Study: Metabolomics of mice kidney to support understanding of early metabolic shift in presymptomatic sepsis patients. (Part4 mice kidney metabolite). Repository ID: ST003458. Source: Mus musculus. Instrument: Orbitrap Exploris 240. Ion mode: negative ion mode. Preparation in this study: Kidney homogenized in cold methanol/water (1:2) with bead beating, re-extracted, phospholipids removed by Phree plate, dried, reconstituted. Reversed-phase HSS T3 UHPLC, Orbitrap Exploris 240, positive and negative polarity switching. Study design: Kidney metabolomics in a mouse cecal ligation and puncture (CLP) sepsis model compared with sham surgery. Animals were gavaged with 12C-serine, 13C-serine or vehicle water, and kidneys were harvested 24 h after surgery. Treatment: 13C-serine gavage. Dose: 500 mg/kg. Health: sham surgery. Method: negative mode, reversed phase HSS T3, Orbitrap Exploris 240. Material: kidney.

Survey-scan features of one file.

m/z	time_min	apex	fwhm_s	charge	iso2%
352.093	1.23	5.9e4	3	-	-
201.981	1.23	4.9e4	3	-	-
232.094	1.24	2.6e5	3	-	-
207.068	1.24	2.4e5	3	-	-
118.993	1.24	1.8e5	7	-	-
279.090	1.24	8.6e4	3	-	-
113.989	1.24	7.8e4	5	-	-
259.105	1.24	5.4e4	3	-	-
244.963	1.24	5.1e4	3	-	-
237.883	1.25	3.3e5	2	-	-
239.881	1.25	2.5e5	3	-	-
339.110	1.25	1.5e5	2	-	-
333.178	1.25	1.4e5	3	-	-
75.009	1.25	1.2e5	6	-	-
239.078	1.25	1.2e5	3	-	-
95.935	1.25	7.9e4	3	-	-
260.137	1.25	7.3e4	3	-	-
229.047	1.25	5.4e4	3	-	-
285.915	1.25	4.5e4	2	-	-
120.013	1.26	2.7e5	3	-	-
227.077	1.26	2.4e5	3	-	-
161.046	1.26	1.6e5	7	-	-
298.115	1.26	1.3e5	3	-	-
163.061	1.26	1.0e5	3	-	-
184.082	1.26	7.7e4	3	-	-
279.005	1.27	8.4e4	3	-	-
143.035	1.27	7.3e4	6	-	-
339.026	1.27	6.9e4	3	-	-
321.131	1.27	4.8e4	3	-	-
71.014	1.29	3.0e5	5	-	-
162.077	1.29	1.1e5	3	-	-
308.099	1.29	1.1e5	3	-	-
239.115	1.30	1.6e5	2	-	-
270.989	1.30	5.9e4	3	-	-
116.035	1.30	5.4e4	2	-	-
174.089	1.30	5.0e4	3	-	-
74.025	1.31	3.3e5	3	-	-
203.068	1.31	3.0e5	5	-	-
142.999	1.31	2.3e5	3	-	-
217.048	1.31	2.1e5	2	-	-
